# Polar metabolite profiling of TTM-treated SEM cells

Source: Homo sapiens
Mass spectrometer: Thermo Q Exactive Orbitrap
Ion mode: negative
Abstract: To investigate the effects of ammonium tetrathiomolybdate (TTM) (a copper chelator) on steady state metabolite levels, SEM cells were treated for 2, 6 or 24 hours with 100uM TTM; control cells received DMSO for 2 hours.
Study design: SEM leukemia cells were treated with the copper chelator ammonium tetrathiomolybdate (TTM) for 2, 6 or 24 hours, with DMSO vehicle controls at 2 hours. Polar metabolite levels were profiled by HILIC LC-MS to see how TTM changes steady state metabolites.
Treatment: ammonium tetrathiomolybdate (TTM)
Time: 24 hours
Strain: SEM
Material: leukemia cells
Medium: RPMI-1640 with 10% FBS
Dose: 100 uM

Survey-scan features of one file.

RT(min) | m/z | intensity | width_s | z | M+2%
16.00 | 340.930 | 2.0e5 | 6 | - | -
16.14 | 396.970 | 3.8e5 | 17 | - | -
16.16 | 387.020 | 2.8e5 | 40 | - | -
16.16 | 280.993 | 2.1e5 | 32 | - | -
16.22 | 305.015 | 2.2e5 | 14 | - | -
16.23 | 235.953 | 1.0e6 | 104 | - | -
16.23 | 268.993 | 4.9e5 | 30 | - | -
16.25 | 406.902 | 7.7e5 | 138 | 1 | 14
16.25 | 208.934 | 3.2e5 | 45 | - | -
16.25 | 135.945 | 2.1e5 | 69 | - | -
16.27 | 170.997 | 3.7e5 | 45 | - | -
16.33 | 364.990 | 3.2e6 | 5 | 1 | 7
16.33 | 288.949 | 3.0e6 | 5 | - | -
16.33 | 210.972 | 2.4e6 | 5 | - | -
16.33 | 279.052 | 1.9e6 | 8 | - | -
16.33 | 240.998 | 8.9e5 | 17 | 1 | -
16.33 | 217.035 | 8.2e5 | 5 | - | -
16.33 | 287.953 | 8.1e5 | 5 | - | -
16.33 | 257.981 | 6.7e5 | 5 | - | -
16.33 | 209.975 | 6.1e5 | 5 | - | -
16.33 | 116.983 | 5.8e5 | 5 | - | -
16.33 | 270.938 | 5.8e5 | 5 | - | -
16.33 | 293.051 | 4.2e5 | 5 | - | -
16.33 | 366.926 | 3.9e5 | 8 | - | -
16.33 | 262.952 | 3.4e5 | 6 | - | -
16.33 | 483.897 | 3.2e5 | 44 | 1 | -
16.33 | 289.948 | 3.1e5 | 6 | - | -
16.33 | 247.045 | 2.9e5 | 6 | - | -
16.33 | 175.024 | 2.4e5 | 5 | - | -
16.33 | 348.916 | 2.2e5 | 8 | - | -
16.33 | 157.014 | 2.0e5 | 5 | - | -
16.39 | 231.974 | 2.9e5 | 21 | - | -
16.41 | 106.041 | 7.8e5 | 8 | - | -
16.41 | 109.040 | 4.5e5 | 12 | - | -
16.45 | 313.930 | 9.7e5 | 110 | - | -
16.45 | 292.891 | 2.9e5 | 37 | - | -
16.47 | 237.003 | 2.0e5 | 23 | - | -
16.49 | 268.009 | 1.1e6 | 20 | 1 | -
16.59 | 288.949 | 1.7e6 | 5 | - | -
16.59 | 210.972 | 1.1e6 | 5 | - | -
16.59 | 396.970 | 4.4e5 | 11 | - | -
16.59 | 270.938 | 3.0e5 | 6 | - | -
16.75 | 364.990 | 3.4e6 | 7 | 1 | 8
16.75 | 288.949 | 2.1e6 | 8 | - | -
16.75 | 210.972 | 2.1e6 | 6 | - | -
16.75 | 191.019 | 1.8e6 | 8 | 1 | -
16.75 | 217.035 | 9.4e5 | 5 | - | -
16.75 | 209.975 | 5.7e5 | 5 | - | -
16.75 | 287.953 | 5.7e5 | 8 | - | -
16.75 | 249.042 | 5.1e5 | 6 | - | -
16.75 | 270.938 | 4.1e5 | 8 | - | -
16.75 | 293.051 | 3.9e5 | 6 | - | -
16.75 | 330.039 | 3.2e5 | 6 | - | -
16.75 | 221.030 | 3.2e5 | 6 | - | -
16.75 | 316.980 | 3.1e5 | 10 | - | -
16.75 | 239.003 | 3.0e5 | 10 | - | -
16.75 | 334.991 | 2.7e5 | 7 | - | -
16.75 | 106.041 | 2.4e5 | 6 | - | -
16.75 | 262.952 | 2.4e5 | 6 | - | -
16.75 | 289.948 | 2.4e5 | 10 | - | -
16.75 | 502.022 | 2.3e5 | 6 | - | -
16.75 | 247.045 | 2.3e5 | 8 | - | -
16.75 | 201.004 | 2.1e5 | 6 | - | -
16.77 | 257.981 | 7.9e5 | 6 | - | -
16.77 | 366.926 | 2.5e5 | 10 | - | -
16.79 | 279.052 | 2.6e6 | 5 | - | -
16.79 | 313.021 | 4.5e5 | 5 | - | -
16.79 | 394.937 | 2.7e5 | 36 | - | -
16.79 | 394.943 | 2.3e5 | 11 | - | -
16.79 | 90.971 | 2.0e5 | 273 | - | -
16.81 | 96.977 | 4.3e5 | 337 | - | -
16.81 | 194.939 | 2.2e5 | 129 | - | -
16.87 | 310.901 | 3.2e5 | 103 | - | -
16.95 | 174.954 | 5.3e5 | 120 | - | -
16.95 | 233.924 | 2.3e5 | 106 | - | -
16.99 | 232.924 | 1.3e6 | 127 | - | -
16.99 | 173.957 | 8.3e5 | 120 | 1 | -
16.99 | 251.015 | 7.7e5 | 81 | - | -
16.99 | 281.150 | 3.0e5 | 268 | - | -
16.99 | 294.179 | 2.9e5 | 301 | - | -
16.99 | 165.092 | 2.3e5 | 321 | - | -
17.03 | 106.041 | 4.1e5 | 8 | - | -
17.09 | 217.035 | 3.4e5 | 8 | - | -
17.09 | 172.970 | 2.0e5 | 158 | - | -
17.11 | 250.947 | 2.7e5 | 155 | - | -
17.17 | 106.041 | 8.2e5 | 7 | - | -
17.17 | 328.925 | 4.6e5 | 187 | 1 | -
17.17 | 109.040 | 4.5e5 | 5 | - | -
17.17 | 83.025 | 2.4e5 | 8 | - | -
17.17 | 298.913 | 2.0e5 | 257 | - | -
17.21 | 116.928 | 1.3e6 | 10 | - | -
17.29 | 105.019 | 1.8e6 | 37 | - | -
17.31 | 288.949 | 7.5e5 | 8 | - | -
17.31 | 397.963 | 6.3e5 | 99 | - | -
17.31 | 210.972 | 4.9e5 | 8 | - | -
17.33 | 494.889 | 2.3e5 | 39 | 1 | -
17.35 | 350.975 | 1.3e6 | 97 | - | -
17.37 | 416.946 | 2.3e5 | 45 | - | -
17.43 | 252.998 | 3.2e5 | 19 | - | -
17.45 | 116.928 | 1.5e6 | 11 | - | -
